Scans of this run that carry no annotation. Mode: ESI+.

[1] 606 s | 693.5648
111.0551/2,315.1013/2,345.1338/2,353.2548/4,355.2609/2,357.2683/2,359.1623/2,463.3596/3,465.3600/3,506.3256/2,619.6598/2,625.5209/4,632.4716/2,633.4720/6,634.4503/2,675.1842/2,676.5737/2,678.4513/2,680.9761/2,689.4677/3,690.3712/3,691.2980/3,691.3834/3,691.4350/4,691.4830/4,691.5187/6,691.5711/10,693.5660/100

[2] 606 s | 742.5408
193.0662/16,293.9152/15,319.2207/16,367.1828/13,419.2463/51,458.2607/70,459.2588/21,464.3590/24,482.9610/13,495.2450/12,701.5218/36,702.5152/19,722.2174/17,739.2428/18,739.2877/14,739.4951/36,739.5667/37,739.6458/18,739.9248/14,739.9836/23,740.1771/14,740.2374/16,740.4606/12,740.5210/27,740.5876/22,740.6852/17,740.8357/25,742.5387/100

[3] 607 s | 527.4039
82.9124/9,147.0137/20,161.0306/20,166.0307/8,209.0591/15,226.9399/16,231.0436/8,237.0940/13,240.2690/10,266.0957/14,275.1331/8,283.2626/7,295.0915/7,298.2570/8,322.9635/7,339.1675/7,351.1357/7,353.1874/14,444.0750/9,471.2909/8,486.9750/18,509.2094/9,524.6061/14,525.2145/19,525.2713/27,525.4522/10,525.4892/8,527.4043/100

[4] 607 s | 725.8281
181.0690/6,207.1161/3,227.0784/3,357.8519/3,391.9334/3,401.2630/3,441.2449/3,453.2065/3,505.3306/3,507.2209/3,664.4503/4,667.5488/4,668.5698/5,669.5414/4,677.4476/4,685.4354/100,686.4371/41,687.4461/12,716.1220/3,722.2250/8,722.4561/5,723.4570/6,723.5372/3,724.2389/4,725.8328/17

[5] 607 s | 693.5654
80.9152/2,140.0842/2,159.0944/1,231.0874/2,249.1363/2,267.1066/2,281.1402/1,307.1424/2,319.1048/2,363.2838/2,437.2106/1,463.3525/2,465.3571/2,527.3970/3,625.5129/3,632.4717/2,633.4639/1,648.9877/1,672.9592/2,678.5988/3,678.7167/2,689.9637/3,690.4673/3,691.2787/2,691.4572/3,691.4995/5,691.5649/7,693.5688/100

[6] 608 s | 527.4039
77.9418/5,123.0154/10,132.9969/9,137.0339/5,147.0161/37,153.0336/6,161.0324/20,161.9957/5,164.0627/5,181.0645/13,193.0614/5,197.0593/5,217.0642/13,267.0964/9,279.1137/7,284.2512/7,296.1290/5,303.1494/5,326.9912/5,484.9649/6,524.2320/6,524.2669/18,524.6008/6,524.8680/6,525.2250/8,525.2567/6,525.3012/21,527.4052/100

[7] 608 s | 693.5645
176.0179/2,181.0829/2,263.0219/2,287.1511/2,316.1771/3,353.2618/3,385.1834/2,414.2853/2,465.3664/2,466.3546/2,527.3994/5,598.3912/2,625.5175/4,630.5392/2,650.9844/2,676.5635/3,678.5770/4,679.4453/2,690.2050/2,690.4231/3,690.5489/2,691.2656/2,691.3707/3,691.4069/2,691.4551/3,691.4875/2,691.5449/5,693.5676/100

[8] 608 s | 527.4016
90.9483/7,132.9996/8,137.0131/4,147.0163/22,147.0982/4,161.0323/22,172.9582/5,184.9675/5,197.0593/7,216.9083/4,226.9347/4,235.1139/7,237.1008/10,275.9951/4,297.1601/4,311.1333/5,321.0975/4,324.1350/4,339.1763/7,347.2449/4,425.3895/5,443.2170/4,502.9886/5,524.6049/9,525.2380/4,525.2872/11,525.6397/4,527.4012/100

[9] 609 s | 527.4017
97.0374/3,121.0397/3,123.0180/4,137.0318/5,147.0166/17,158.9415/4,161.0334/7,181.0642/3,195.0851/3,197.0614/5,209.0618/5,223.0773/3,239.0744/3,267.1029/3,279.1082/5,279.1463/5,350.2010/4,354.1834/5,425.3376/3,439.1935/4,469.2316/5,524.2926/5,524.3583/3,524.5865/4,525.2276/5,525.2961/16,525.4281/6,527.4027/100

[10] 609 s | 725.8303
123.0227/5,137.0338/4,191.0080/4,191.1143/4,210.0941/4,223.0767/4,269.1436/4,333.9644/4,351.1299/4,367.9309/5,385.1802/5,423.1957/4,583.3935/4,588.5313/4,685.2405/4,685.4360/100,686.4467/48,686.6229/4,687.4510/6,708.5809/4,722.2179/10,722.4758/5,722.7140/6,723.3611/5,723.9926/14,724.2511/7,725.8342/55

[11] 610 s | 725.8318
108.0614/4,209.0585/5,302.1818/4,337.1560/4,436.2598/5,437.2291/5,439.2085/5,490.3246/4,495.2617/7,505.3247/4,528.4165/4,563.3748/5,668.5765/5,669.5743/4,681.3178/5,685.4387/100,686.4423/36,687.4506/15,710.5796/14,711.6715/6,715.6414/4,720.2388/4,722.8055/4,723.3480/7,723.5954/7,723.9954/5,724.2374/4,725.8318/51

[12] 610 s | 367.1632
82.9144/11,123.0140/55,135.0548/11,137.0349/28,151.0488/10,163.0553/14,165.0323/12,179.0463/16,181.0231/10,181.0609/32,183.0430/11,219.0849/12,235.1090/21,237.0940/30,253.1184/14,263.1146/14,280.1479/11,285.2881/11,295.0702/11,295.1128/13,295.1505/16,307.1817/11,309.1287/31,351.1026/14,365.1429/41,365.1868/58,365.2580/11,367.1648/100

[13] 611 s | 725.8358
147.0948/7,209.0632/5,223.0758/6,254.1266/7,311.1425/5,399.1870/6,438.2847/5,439.2909/6,441.2245/5,525.8519/5,530.8483/5,683.3994/7,685.4354/95,686.4407/68,687.4440/11,706.6454/6,711.9722/5,722.2259/12,722.4861/9,723.0037/5,723.3808/9,723.4977/7,723.5496/6,723.5934/5,723.9911/8,724.2457/19,725.8285/100

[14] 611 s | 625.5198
123.0152/6,181.0629/4,184.9571/5,225.9180/8,228.8986/6,237.1050/5,267.9337/7,274.9111/7,289.9292/5,293.1259/6,307.0602/4,326.1582/4,367.1653/5,409.2593/6,475.9930/6,492.1238/5,540.0116/12,551.2512/4,555.4392/8,569.4583/4,585.0026/5,622.0294/100,622.5629/8,623.0298/34,623.3207/15,623.3569/8,623.5892/6,625.5109/20

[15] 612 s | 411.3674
79.9925/10,107.0175/10,117.0322/12,123.0179/13,124.0645/14,132.0419/9,137.0342/11,171.0819/8,181.0653/14,187.1004/28,188.9952/10,193.0817/10,201.0719/10,209.0633/9,223.0952/9,237.0911/28,247.0698/9,275.0639/10,279.1316/8,295.1393/10,343.0818/9,349.1878/15,357.1122/10,396.3334/10,409.1747/20,409.2171/44,409.2460/40,411.3692/100

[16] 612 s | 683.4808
80.9172/75,123.0156/35,147.1863/36,159.0941/31,165.0258/34,229.0244/49,233.1400/35,237.0982/49,238.1020/31,249.0612/35,259.2353/29,265.1240/29,291.1470/39,334.1531/31,427.1688/37,496.3239/31,519.3096/38,615.5110/38,616.5106/29,617.7194/29,672.6412/36,680.4313/36,680.5430/100,680.7175/49,681.3346/47,681.3810/53,681.5340/35,681.5696/73

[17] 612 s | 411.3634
110.9808/9,137.0332/9,142.0735/9,147.9759/10,153.0664/9,165.0671/7,173.0881/8,181.0676/12,187.1062/37,188.1067/13,195.0801/8,199.1053/9,209.0525/7,211.0747/7,219.9575/9,253.0952/9,253.1219/9,279.1429/22,305.1541/8,337.1714/7,341.1499/7,345.1899/9,353.1796/8,356.1132/8,371.1422/9,409.2090/57,409.2619/8,411.3671/100

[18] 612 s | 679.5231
82.9157/9,144.0508/9,205.1291/10,206.0671/9,247.8172/11,255.9831/11,264.1924/9,305.0912/10,329.1544/9,348.7045/11,381.2052/10,421.2998/9,429.2091/9,437.2658/11,449.1242/9,461.2458/10,467.2979/10,475.3020/9,495.2546/14,594.9928/9,609.2629/9,615.5038/12,641.4399/11,676.4402/22,677.3229/18,677.3943/21,677.5104/18,679.5264/100

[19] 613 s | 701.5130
129.0642/7,138.0368/6,139.0186/7,197.0558/8,217.1533/6,221.0955/7,298.1353/7,303.1971/7,307.2141/6,344.9040/8,381.1704/10,416.3076/37,417.2251/15,418.2322/7,419.2414/15,527.3987/7,631.4827/21,632.4755/15,633.4835/20,634.4407/8,671.3698/7,698.9945/8,699.3318/7,699.3716/9,699.4634/23,699.5363/20,699.9498/10,701.5100/100

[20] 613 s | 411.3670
90.9453/4,91.9726/4,123.0165/6,171.0633/3,173.0882/5,174.0932/6,177.0685/7,179.0847/4,186.0960/4,187.0984/9,190.1048/4,205.0317/4,207.0815/5,209.0626/10,235.1179/4,237.0881/6,238.9142/4,288.1484/4,309.1560/4,349.1805/11,351.1724/5,352.1897/5,396.3491/10,409.1751/16,409.2085/29,409.2541/6,409.3673/4,411.3661/100

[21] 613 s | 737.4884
80.9183/18,237.0928/14,254.1513/10,343.1829/9,408.2190/9,417.2270/15,419.2315/17,447.7680/10,460.2713/12,460.3007/9,493.3112/11,528.2465/9,585.3670/12,607.4207/9,679.5298/18,680.5234/10,689.5233/36,690.5161/30,701.5135/100,702.5192/44,733.7100/9,734.5782/14,735.2150/10,735.4220/11,735.4877/17,735.5828/10,735.7595/9,737.4861/64

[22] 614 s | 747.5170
137.0362/4,209.1187/5,221.1404/5,233.1625/6,393.2248/4,407.1611/5,417.2277/14,419.2480/7,469.2548/4,613.3108/4,684.5541/4,692.5510/5,699.3981/4,701.5115/100,702.1259/4,702.5165/43,703.5197/13,726.5015/5,735.2459/5,743.5423/4,744.5399/11,745.3737/6,745.5064/4,745.6202/14,745.6790/11,745.8874/8,746.0170/4,747.5115/7

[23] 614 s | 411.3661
117.9331/3,123.0173/8,123.0902/3,137.0324/5,163.0492/3,181.0404/3,181.0623/4,186.0937/9,187.1057/26,188.1075/4,196.0837/5,200.1055/4,209.0612/4,223.0795/5,236.0894/3,237.0983/3,251.1493/4,275.0738/4,275.1117/4,324.1715/3,330.9163/3,341.1411/3,349.1986/3,396.3361/7,409.1720/10,409.2166/27,409.3856/3,411.3676/100

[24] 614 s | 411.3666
99.0260/2,137.0348/2,172.0779/2,173.0885/3,174.0944/2,179.0496/2,179.0893/2,185.0367/2,186.0942/10,187.0697/2,187.1042/24,188.1033/5,193.0662/3,199.1042/3,200.1136/4,205.1018/3,209.0592/2,213.1219/5,251.1103/3,253.2406/2,297.1554/2,321.1873/3,342.9739/2,343.1721/3,409.1750/3,409.2155/17,409.3755/2,411.3673/100

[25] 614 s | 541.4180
93.0489/8,123.0168/7,169.0576/7,174.0929/7,184.7910/7,187.0027/7,197.0614/7,199.0652/7,209.1020/8,210.0596/8,211.0795/8,217.0653/17,235.1098/10,242.0998/8,253.1313/7,281.1272/11,287.1819/44,325.1582/8,349.1530/7,353.1880/8,355.1291/9,425.2045/12,464.9563/11,538.2913/9,539.2893/22,539.3722/8,539.5880/11,541.4199/100

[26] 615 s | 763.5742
117.0604/5,123.0160/6,132.9978/4,155.0881/4,178.9838/6,191.0494/4,209.0588/4,233.1709/5,311.6848/5,366.1480/4,391.1826/4,469.3443/5,479.3373/5,479.7313/5,494.3286/5,516.4920/4,517.3606/4,539.4551/4,551.3272/4,697.5281/4,707.5830/5,721.0631/4,760.1165/6,760.5105/6,761.4048/4,761.5560/7,761.6147/14,763.5737/100

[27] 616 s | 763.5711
87.0112/7,89.0293/7,117.0710/10,178.9787/7,189.0730/8,208.8753/7,221.0659/7,251.0710/7,253.8047/10,301.2333/7,311.1984/7,340.9651/8,344.7169/8,369.2352/7,457.9609/11,463.2895/8,491.4156/7,625.1483/8,702.5155/12,729.5286/9,737.5015/7,748.2422/9,759.8936/11,760.3051/8,760.4506/8,761.3961/8,761.5562/14,763.5771/100

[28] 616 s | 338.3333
85.0711/4,97.0352/4,97.0729/10,109.0776/4,111.0121/3,114.0658/8,125.1087/3,128.0801/8,137.0316/9,149.1081/5,153.1020/7,184.1604/4,186.0623/4,191.0481/3,198.1739/6,206.1093/3,226.2028/3,237.0612/6,277.1619/4,282.1633/4,282.2746/4,303.2995/12,304.3143/3,321.3068/17,322.3116/8,336.1937/3,336.2201/7,338.3349/100

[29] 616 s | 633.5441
113.0451/12,137.0378/11,163.0494/12,165.9998/9,223.0771/10,235.1142/19,271.1119/11,280.1073/15,307.1456/10,308.1417/12,310.1956/10,311.1391/10,319.1824/11,321.9581/10,322.2341/15,323.2472/25,355.1695/10,383.2650/10,391.3616/13,527.3312/13,620.4008/13,630.3179/15,630.5759/17,631.3601/16,631.4738/88,631.5388/75,631.6018/29,633.5413/100

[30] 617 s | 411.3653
83.0324/2,123.0142/2,172.0743/2,173.0853/8,174.0904/3,175.0999/2,183.0155/2,185.0842/3,186.0967/3,187.1021/17,187.8726/2,188.9961/2,199.1077/3,213.1229/2,223.0729/3,237.0950/4,249.0929/3,253.1284/2,275.1036/2,283.1020/2,323.1818/2,349.1853/2,351.1422/2,352.1703/3,395.2377/2,409.2124/18,409.2870/3,411.3671/100

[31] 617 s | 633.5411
113.0323/9,123.0171/12,132.9641/10,195.0727/11,196.9968/10,223.0723/10,233.1575/12,248.1021/11,267.1183/10,273.1712/13,277.1147/12,323.1264/10,323.2451/58,324.2452/10,384.9743/11,410.8541/14,419.0759/9,460.4158/10,499.2428/10,541.4676/10,571.4235/9,584.8996/14,630.5469/10,630.6039/15,631.3337/13,631.4659/100,631.5935/12,633.5396/93

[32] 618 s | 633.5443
101.0372/5,121.0329/4,123.0164/24,146.0096/5,175.1217/4,181.0739/4,190.9680/5,269.1315/6,311.1276/4,315.1127/8,323.2457/20,337.1353/7,411.1901/5,469.1857/4,485.4052/6,577.5475/5,585.3430/4,592.9776/4,630.3624/5,630.5483/5,630.5947/6,631.2812/5,631.3234/8,631.3760/7,631.4029/8,631.4661/39,631.6329/5,633.5428/100

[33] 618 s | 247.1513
80.9160/2,107.0370/2,124.0612/100,125.0646/11,148.0634/7,165.0893/4,188.9916/1,189.0917/3,206.1217/6,228.2182/1,245.1009/1,247.1511/10

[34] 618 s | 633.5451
123.0224/5,153.0319/8,165.0623/4,180.0285/3,181.0618/4,206.0746/3,206.1077/3,231.0490/3,237.1020/3,249.0964/4,256.1982/4,283.2530/3,285.1265/3,329.1525/6,335.1776/3,336.2891/4,371.1422/3,377.2556/3,501.2209/3,546.8931/3,559.4018/3,630.3915/3,630.5625/5,630.6122/4,631.1703/3,631.3345/8,631.4686/53,633.5447/100

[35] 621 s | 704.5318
144.0604/15,157.0738/13,179.0449/23,209.1003/15,216.8992/13,247.1111/14,267.1028/24,269.1237/14,295.1422/15,299.1422/14,337.2361/14,346.8605/12,373.1154/12,419.2500/71,446.2422/13,633.4800/31,634.4587/18,634.4942/18,641.5006/39,641.9417/13,669.5349/14,682.5966/14,701.3272/20,701.4401/17,702.4478/33,702.5225/17,702.9448/25,704.5314/100

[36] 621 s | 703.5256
153.0254/5,183.0450/5,261.1609/5,264.1512/5,267.1050/5,291.1194/5,327.1372/5,367.1638/5,381.1631/5,391.2647/6,399.2188/5,419.2471/10,420.2525/6,424.2331/7,447.3181/4,565.1858/4,634.4856/8,635.5075/6,689.8579/4,700.2232/7,700.5910/4,700.8668/6,701.3611/8,701.4133/7,701.5163/6,701.5594/6,701.6614/4,703.5290/100

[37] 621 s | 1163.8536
140.9514/8,206.8844/5,215.1488/5,343.2285/8,393.0777/5,397.1753/5,397.2715/11,398.2556/9,461.1715/6,549.0146/5,579.1094/5,624.9525/4,703.5269/5,709.3652/5,717.4791/5,744.3375/4,745.1819/8,753.2089/5,771.5476/7,795.4280/5,812.7860/5,998.8792/4,1042.9990/6,1052.9495/4,1061.8455/5,1097.0901/5,1127.0159/5,1163.8625/100

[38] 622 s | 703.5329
80.9165/3,189.0364/3,197.0731/3,330.1501/4,333.1800/3,365.1884/3,389.3149/5,391.2490/3,396.2009/3,419.2474/6,421.2530/3,446.3604/3,589.4399/3,614.4191/3,632.4554/3,633.4894/5,643.0432/3,692.8730/4,699.9762/5,700.4625/5,700.5001/4,700.6125/3,700.9506/3,701.3461/3,701.4286/6,701.4626/7,701.5724/6,703.5261/100

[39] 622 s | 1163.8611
157.0967/3,174.0020/3,188.9952/3,268.1078/3,270.9007/3,280.1167/3,298.1534/3,354.1968/5,357.2652/3,397.2641/6,398.2646/5,415.2832/3,416.2840/3,425.1998/3,439.2185/4,569.2594/3,671.3681/3,731.3560/3,771.5598/5,772.5544/3,789.5528/4,790.5616/4,817.6281/3,821.9338/3,829.0200/4,1076.7660/3,1121.8118/3,1163.8542/100

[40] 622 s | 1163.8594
180.8787/4,217.9285/2,285.1530/3,303.1396/4,312.2593/3,350.9025/3,368.0773/2,397.2669/10,504.9610/2,559.8810/3,588.9026/3,651.0219/3,697.5882/3,703.5172/3,771.5659/13,772.5685/10,773.5707/8,790.5613/3,852.5687/4,899.7180/3,928.9838/3,950.9616/3,1017.9089/3,1026.9902/3,1029.9996/2,1113.2318/3,1161.9900/3,1163.8552/100

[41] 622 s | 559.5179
90.9443/6,123.0120/13,132.9588/6,203.0830/7,211.0697/11,228.1343/6,247.0329/6,256.9441/7,265.0877/9,269.1095/6,271.1282/6,291.1406/9,301.1163/6,327.1706/6,352.8784/7,354.8951/8,362.2991/6,373.1429/6,422.9684/7,482.3318/8,520.9778/6,556.5629/10,557.2379/10,557.2997/8,557.4546/11,557.4844/8,557.5645/10,559.5139/100

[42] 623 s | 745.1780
99.0452/9,226.9269/9,244.1514/11,253.0833/9,255.1129/9,283.1455/11,373.0407/11,500.9753/10,617.5068/9,676.1202/11,704.5693/11,705.0956/9,707.5040/10,708.2900/11,720.1658/10,728.7449/14,732.7409/12,742.0875/16,742.5295/31,742.6989/14,742.9899/15,743.2520/39,743.3933/9,743.4567/13,743.5085/51,743.5992/23,743.6618/16,745.1810/100

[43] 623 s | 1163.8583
226.9239/2,363.2923/2,397.2661/23,398.2650/6,399.2686/3,415.2745/4,421.1324/3,478.0191/2,497.2500/2,512.9487/2,531.1567/2,539.2321/2,558.3356/2,559.5344/2,572.9097/3,616.1281/2,771.5599/23,772.5634/6,789.5603/3,790.5683/9,791.5845/2,904.9555/3,954.3238/3,977.1745/3,1000.3161/2,1145.1655/3,1160.7881/2,1163.8522/100

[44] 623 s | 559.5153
80.9156/15,118.9819/4,123.0140/8,123.0543/5,124.9973/3,132.9606/4,179.0450/4,209.1016/4,211.0738/8,216.9185/5,240.1133/3,265.0959/4,291.1430/5,295.1389/4,317.2814/4,333.1652/4,355.0288/4,395.2865/4,431.1668/5,442.2963/4,460.2208/4,499.3765/5,515.2908/4,516.2438/4,556.2689/6,557.4901/4,557.5305/4,559.5153/100

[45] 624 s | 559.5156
121.0374/4,132.9635/3,135.0930/4,165.0264/3,184.9509/3,191.0160/4,199.1020/4,201.0516/3,211.0753/4,217.0977/3,239.1163/3,285.0034/3,292.2569/3,293.1592/3,329.1456/5,391.1763/3,400.9502/3,403.1324/3,512.9816/3,513.3499/3,525.5063/3,556.2744/5,557.2685/4,557.3134/5,557.3555/4,557.4933/7,557.5592/3,559.5168/100

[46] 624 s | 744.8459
151.1288/9,206.1249/9,207.0790/15,267.8333/10,293.8590/17,385.1947/10,393.1932/9,445.2803/9,460.2789/11,464.3706/13,584.0650/10,679.3889/10,687.5442/9,703.5223/10,708.0771/9,717.6669/11,726.2328/20,733.6892/17,741.4089/12,741.9086/13,742.3718/13,742.4121/17,742.4850/14,742.5684/28,742.9008/16,742.9937/20,743.2566/61,744.8447/100

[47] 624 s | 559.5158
80.9146/3,90.9465/3,138.0431/2,167.0418/3,172.9969/2,179.0475/3,181.0660/2,211.0509/2,215.1366/2,222.0373/2,298.3310/2,302.1664/2,416.3873/2,435.1873/2,477.2509/2,485.2873/2,495.2421/2,499.2579/2,513.1269/2,516.9874/2,556.2781/3,556.3149/2,556.5699/4,557.2161/3,557.2787/9,557.4812/5,557.5369/3,559.5157/100

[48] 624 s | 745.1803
175.1151/7,209.0583/14,248.1508/8,347.9697/7,369.1761/9,380.2486/7,391.2365/10,402.2262/7,447.2692/9,460.2755/8,461.2783/8,472.3351/9,518.0239/7,691.5532/7,701.5040/8,714.1921/8,724.7532/11,725.7714/7,728.7787/8,741.6870/11,742.0754/7,742.5344/19,742.5900/9,743.2315/14,743.3663/9,743.4366/7,743.4970/20,745.1790/100

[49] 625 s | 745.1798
80.9999/6,225.0538/5,251.1099/5,305.8554/5,366.2377/6,427.8048/6,461.2775/6,463.3575/8,464.3387/5,545.4962/5,683.5087/8,706.1893/5,707.0542/5,735.0179/5,741.3900/6,741.5065/5,741.5897/7,742.4955/10,742.5375/17,743.0025/26,743.2704/5,743.3216/6,743.3826/15,743.5181/22,743.5754/17,743.6721/6,745.1807/100

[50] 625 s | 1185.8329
158.9381/5,162.0335/7,241.0179/4,311.1532/11,365.1888/4,369.2041/7,382.9675/5,419.2396/15,420.2542/6,426.1715/7,437.2610/7,442.8276/5,446.9739/4,533.3184/5,592.3157/5,667.5151/5,737.0006/8,811.5414/16,812.5249/6,813.5491/6,819.3117/5,880.1155/5,931.2902/6,955.9913/5,1002.3979/6,1109.3816/6,1118.2323/4,1185.8308/100

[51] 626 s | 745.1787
121.0027/6,158.9435/9,209.0584/7,267.1558/8,291.1118/9,314.9460/6,365.1519/6,402.2462/9,452.7745/6,467.2960/6,503.3098/7,534.8467/6,554.8697/10,611.0008/6,725.7462/7,741.4157/9,741.5138/8,742.0987/9,742.2817/9,742.5330/14,742.5873/7,742.7587/8,743.2291/8,743.2689/13,743.4511/8,743.5059/14,743.5787/20,745.1803/100

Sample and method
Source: Homo sapiens
Acquired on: maXis
Treatment: storage in 95% ethanol
Material: feces on swab
Dataset: 20200205 FecalKit LCMS Evaluation
Tags: fecal, swabs
